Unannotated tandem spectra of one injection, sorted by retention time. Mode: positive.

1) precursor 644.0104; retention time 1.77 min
m/z  Int.
644.0103  100
641.0010  21
602.0222  10
641.5127  5
642.0049  2
517.9792  2
392.9963  1
520.0054  1
478.0096  1
641.2131  1

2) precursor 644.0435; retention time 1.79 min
m/z  Int.
602.0193  100
641.0068  83
641.5040  54
393.9674  21
582.0052  19
640.4869  17
622.0355  15
281.0708  13
314.9716  13
515.9665  13

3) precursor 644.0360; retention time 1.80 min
m/z  Int.
641.0016  100
602.0219  31
641.4980  16
622.0427  13
603.0278  12
582.0146  11
395.9696  8
402.8120  7
413.9714  7
617.9200  6

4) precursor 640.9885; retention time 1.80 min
m/z  Int.
602.0270  100
475.9963  29
550.9493  28
265.9807  26
517.9995  26
145.0142  23
285.0664  23
631.0086  23
420.0497  22
165.9372  21

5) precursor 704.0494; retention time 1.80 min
m/z  Int.
644.0128  100
602.0330  20
622.0284  13
374.0398  10
645.0110  9
643.7078  9
572.6175  9
623.0491  7
664.0369  7
619.8220  6

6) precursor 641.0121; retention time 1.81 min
m/z  Int.
602.0273  100
582.0350  22
603.0251  19
408.3491  18
583.0223  18
637.9836  18
245.9435  18
619.9764  14
376.9239  13
149.0600  13

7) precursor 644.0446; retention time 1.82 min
m/z  Int.
641.0073  100
602.0217  59
641.5141  36
603.0356  18
582.0255  18
393.9645  14
254.9492  14
642.0116  13
417.0443  12
241.0627  12

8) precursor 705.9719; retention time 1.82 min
m/z  Int.
644.0125  100
622.0355  22
602.0192  17
643.9469  14
603.0241  14
645.0132  14
327.8221  13
144.9823  12
591.5484  12
206.9653  12

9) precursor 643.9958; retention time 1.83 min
m/z  Int.
641.0038  100
602.0134  82
641.4942  62
603.0248  61
539.9717  21
518.0050  20
582.0197  20
329.9688  19
642.0298  19
269.9399  18

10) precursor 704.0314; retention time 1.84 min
m/z  Int.
644.0052  100
645.0253  17
602.0264  9
332.0639  8
539.0309  8
622.0458  7
265.9484  7
678.0385  6
342.9397  6
409.0035  5

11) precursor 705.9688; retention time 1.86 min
m/z  Int.
644.0096  100
602.0195  15
645.0131  11
411.9446  6
415.9016  5
604.0247  5
685.9739  5
244.0695  4
397.0783  4
597.9740  4

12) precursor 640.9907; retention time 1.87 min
m/z  Int.
602.0235  100
517.9960  22
391.0911  14
561.9996  11
296.9929  10
571.9019  10
603.0269  9
506.0776  9
245.1285  9
574.4435  9

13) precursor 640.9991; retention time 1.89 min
m/z  Int.
641.0031  100
602.0182  29
313.9658  10
246.9177  9
610.8906  9
617.9611  9
582.0182  8
182.9729  8
245.9105  8
503.2501  8

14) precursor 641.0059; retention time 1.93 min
m/z  Int.
641.0057  100
602.0250  44
603.0204  11
328.6889  9
597.9662  9
404.8514  7
582.0076  6
331.9657  5
354.9356  5
401.9664  5

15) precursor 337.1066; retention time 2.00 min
m/z  Int.
337.1071  100
88.0054  14
328.6606  5
206.1165  4
292.1405  4
84.0790  4
221.0338  4
319.2001  3
172.0130  3
331.2192  3

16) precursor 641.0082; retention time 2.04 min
m/z  Int.
641.0019  100
602.0154  27
371.9767  8
435.9785  7
455.9921  6
558.9794  6
523.0110  5
548.5670  5
164.9607  5
327.9644  5

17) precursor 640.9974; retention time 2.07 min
m/z  Int.
641.0037  100
602.0193  39
518.0001  14
603.0288  14
582.0110  13
637.9766  11
371.9704  9
247.9345  8
625.0560  8
440.9583  8

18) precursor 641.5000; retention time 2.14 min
m/z  Int.
602.0265  100
518.0049  25
577.9807  23
603.0281  20
248.9197  20
637.9780  19
540.0090  18
622.0717  18
298.0075  16
354.0110  16

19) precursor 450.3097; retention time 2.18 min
m/z  Int.
450.3078  100
118.9915  10
228.9137  10
303.1372  9
393.9076  8
423.8463  8
205.0912  8
444.7989  8
339.9619  8
197.0879  7

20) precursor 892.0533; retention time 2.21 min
m/z  Int.
622.0289  100
271.0320  77
156.0122  32
623.0311  25
540.0218  11
273.0310  10
272.0282  8
157.0109  5
477.9918  5
462.9362  5

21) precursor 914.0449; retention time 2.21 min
m/z  Int.
293.0118  100
644.0100  18
294.0209  17
679.6232  13
295.0262  11
872.0570  11
564.8439  11
619.2745  10
823.9670  10
408.9435  10

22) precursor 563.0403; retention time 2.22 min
m/z  Int.
293.0141  100
294.0164  26
271.0323  13
295.0070  7
363.0071  6
272.0014  6
312.0219  6
311.0157  5
502.0172  5
498.5408  4

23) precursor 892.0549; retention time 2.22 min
m/z  Int.
622.0287  100
271.0323  52
156.0103  15
623.0330  13
539.9977  8
272.0354  6
558.0139  4
290.9298  3
393.9700  3
353.9501  3

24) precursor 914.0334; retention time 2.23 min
m/z  Int.
293.0140  100
644.0127  23
294.0208  15
295.0097  12
311.0107  10
645.0096  9
312.0457  7
641.8354  6
568.5898  5
582.9470  5

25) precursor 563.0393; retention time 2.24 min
m/z  Int.
293.0155  100
294.0190  27
295.0106  14
311.0244  8
271.0350  7
312.0248  3
181.1771  3
345.0034  3

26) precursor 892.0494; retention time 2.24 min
m/z  Int.
622.0278  100
271.0312  58
623.0259  21
156.0121  19
273.0308  6
272.0336  6
393.9701  5
540.0086  4

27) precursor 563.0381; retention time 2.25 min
m/z  Int.
293.0149  100
294.0146  15
295.0066  12
311.0263  6
270.1496  5
427.1223  5
475.0221  5
271.0334  4
363.0110  4
344.9958  4

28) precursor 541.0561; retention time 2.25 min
m/z  Int.
271.0313  100
156.0108  80
272.0351  26
273.0276  18
429.4732  10
457.5609  10
170.9695  8
312.0186  7
389.0321  7
399.0533  7

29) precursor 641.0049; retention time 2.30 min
m/z  Int.
641.0005  100
602.0300  55
302.1203  13
371.9794  13
286.9087  12
520.0112  12
581.9963  12
617.9865  12
168.0043  11
603.0214  11

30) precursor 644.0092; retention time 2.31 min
m/z  Int.
644.0097  100
641.0018  36
602.0345  8
641.5001  6
603.0207  6
601.9614  5
183.1159  3
506.1625  3
539.0542  3
636.5387  3

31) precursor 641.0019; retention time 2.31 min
m/z  Int.
641.0022  100
602.0194  58
247.9874  24
336.7470  11
541.9976  11
603.0218  11
622.0236  11
248.9222  10
450.4932  10
574.9164  10

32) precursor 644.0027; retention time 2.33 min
m/z  Int.
644.0111  100
641.0046  36
602.0231  28
603.0247  13
622.0297  8
582.0157  7
641.5070  6
373.9659  6
455.9861  6
519.9967  6

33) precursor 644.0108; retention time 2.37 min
m/z  Int.
644.0120  100
641.0061  12
602.0283  5
641.5020  4
603.0064  3
582.0087  3
540.0135  3
233.0132  2
374.0112  2
642.0027  2

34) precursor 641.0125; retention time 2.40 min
m/z  Int.
602.0218  100
603.0195  32
518.0090  27
540.0044  24
622.0261  21
582.0034  20
623.0599  20
328.0319  14
485.5356  14
613.0099  13

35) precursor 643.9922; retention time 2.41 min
m/z  Int.
641.0058  100
602.0288  35
641.4996  26
542.0034  14
321.2262  12
562.0114  12
617.8063  12
268.9869  11
469.3028  11
617.9670  11

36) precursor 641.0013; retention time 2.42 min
m/z  Int.
641.0021  100
602.0193  55
582.0096  17
518.0065  11
597.9915  11
601.7495  11
271.2523  11
219.0228  11
332.0927  11
447.1947  11

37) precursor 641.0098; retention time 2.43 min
m/z  Int.
641.0009  100
602.0273  42
393.9702  7
455.9866  7
497.0238  7
487.5113  7
430.9148  6
246.9238  6
517.9384  6
165.0088  6

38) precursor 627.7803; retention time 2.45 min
m/z  Int.
624.0283  100
625.0174  26
627.7820  26
165.0014  19
136.0748  17
541.0018  17
479.9936  16
270.1489  13
623.9327  12
389.2751  12

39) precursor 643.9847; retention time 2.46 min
m/z  Int.
641.0065  100
602.0222  73
603.0270  30
518.0128  26
642.0229  20
455.9700  18
554.5143  17
436.9758  16
426.7352  15
540.0092  15

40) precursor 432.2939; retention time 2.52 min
m/z  Int.
432.2947  100
347.3458  15
157.1222  11
257.9650  11
382.9757  11
274.1781  10
121.1016  10
199.1382  10
357.6569  10
293.1779  9

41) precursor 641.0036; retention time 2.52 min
m/z  Int.
641.0013  100
602.0261  89
358.9914  25
393.9708  25
508.0015  25
581.8785  24
312.9243  24
402.7880  24
608.5479  24
373.9704  23

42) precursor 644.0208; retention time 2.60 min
m/z  Int.
640.9985  100
641.5030  55
602.0226  54
562.0091  22
638.9669  18
637.9463  17
495.8065  15
582.0240  15
603.0298  15
435.9912  14

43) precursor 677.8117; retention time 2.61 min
m/z  Int.
677.8096  100
622.0313  19
651.9438  12
655.3113  10
627.7990  9
279.9978  9
376.8508  9
542.2613  9
218.0684  8
554.7032  8

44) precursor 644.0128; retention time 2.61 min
m/z  Int.
644.0121  100
641.0019  22
602.0219  20
641.5114  10
518.0018  7
603.0201  7
582.0090  5
278.9297  4
622.0284  4
436.0015  4

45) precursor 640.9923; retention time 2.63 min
m/z  Int.
602.0266  100
487.1309  32
497.9634  32
255.9310  28
193.9535  26
229.9151  26
574.6159  26
538.9928  24
321.0178  23
386.9416  23

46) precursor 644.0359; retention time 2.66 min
m/z  Int.
641.0021  100
602.0213  80
582.0104  55
421.1537  36
302.0242  29
479.4437  27
631.0078  24
167.9396  23
440.1040  23
399.0208  23

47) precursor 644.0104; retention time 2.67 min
m/z  Int.
644.0114  100
641.0051  16
602.0255  6
641.5123  5
300.1031  3
405.0489  3
587.4866  3
640.7726  3
445.0582  2
501.9962  2

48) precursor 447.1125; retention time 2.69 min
m/z  Int.
329.0697  100
229.0373  35
330.0790  27
211.0311  15
311.0605  12
187.1192  9
208.0312  9
445.2795  9
247.0503  8
306.0121  8

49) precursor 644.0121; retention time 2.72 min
m/z  Int.
644.0085  100
602.0274  14
641.0037  13
603.0258  6
540.0116  4
582.0200  4
642.5092  4
423.4969  3
567.9919  3
168.9394  3

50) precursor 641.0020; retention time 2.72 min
m/z  Int.
641.0054  100
602.0214  92
603.0306  35
515.9589  22
562.0175  22
582.0200  21
179.0045  20
227.9554  20
519.0082  19
291.1244  18

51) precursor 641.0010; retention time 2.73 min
m/z  Int.
641.0005  100
602.0272  22
637.9695  13
582.0153  12
540.0143  11
455.9960  11
499.9972  9
433.0738  9
145.1070  9
229.9248  7

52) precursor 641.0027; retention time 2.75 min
m/z  Int.
641.0058  100
602.0316  31
415.9780  24
547.5580  16
629.2731  16
636.1157  14
245.9366  12
303.9601  12
329.2325  12
488.4182  12

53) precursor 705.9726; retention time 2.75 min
m/z  Int.
644.0128  100
644.9985  29
622.0314  17
705.9756  17
646.0397  14
346.7263  13
422.0971  13
650.0155  13
685.9935  13
282.9929  12

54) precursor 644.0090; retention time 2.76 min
m/z  Int.
644.0095  100
640.9996  19
602.0208  10
641.5066  10
154.8578  2
582.0120  2
609.0253  2
480.9947  2
333.9908  2
283.0071  2

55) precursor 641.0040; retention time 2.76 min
m/z  Int.
641.0051  100
602.0206  64
622.0305  16
403.0886  14
393.4016  13
295.3124  13
243.9378  12
404.0302  12
164.9551  12
562.0122  12

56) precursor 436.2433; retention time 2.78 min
m/z  Int.
147.0448  100
293.2128  28
422.1591  26
274.1908  26
311.1623  26
201.0577  23
313.2266  21
204.1037  20
231.1353  19
206.0776  18

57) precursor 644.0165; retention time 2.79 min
m/z  Int.
644.0107  100
602.0176  10
641.0124  10
641.5045  9
622.0585  3
601.9725  3
285.0717  2
479.9935  2
393.9730  2
641.2147  2

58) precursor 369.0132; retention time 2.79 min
m/z  Int.
310.0762  100
175.9323  86
357.2568  82
247.9343  74
303.1866  74
269.9221  72
346.4034  72
360.0150  72
265.9474  68
81.0684  66

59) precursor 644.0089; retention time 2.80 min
m/z  Int.
644.0084  100
640.9994  20
602.0213  8
641.5052  4
601.9782  4
641.9601  2
350.8700  2
540.0055  2
186.9581  2
331.9564  2

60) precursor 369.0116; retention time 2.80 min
m/z  Int.
348.9994  100
351.9924  52
294.9420  51
327.0811  48
345.2080  48
212.9139  43
316.1073  42
187.0475  41
304.1354  39
203.9600  38

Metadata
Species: Homo sapiens
Mass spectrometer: impact
Preparation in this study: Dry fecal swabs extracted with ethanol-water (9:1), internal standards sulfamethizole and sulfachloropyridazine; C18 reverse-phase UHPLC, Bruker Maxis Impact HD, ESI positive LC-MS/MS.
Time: day 24
Extract: ethanol-water (9:1)
Material: feces
Clinical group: healthy
Method: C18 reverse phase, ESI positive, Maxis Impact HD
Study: Malawi Legume Study
MassIVE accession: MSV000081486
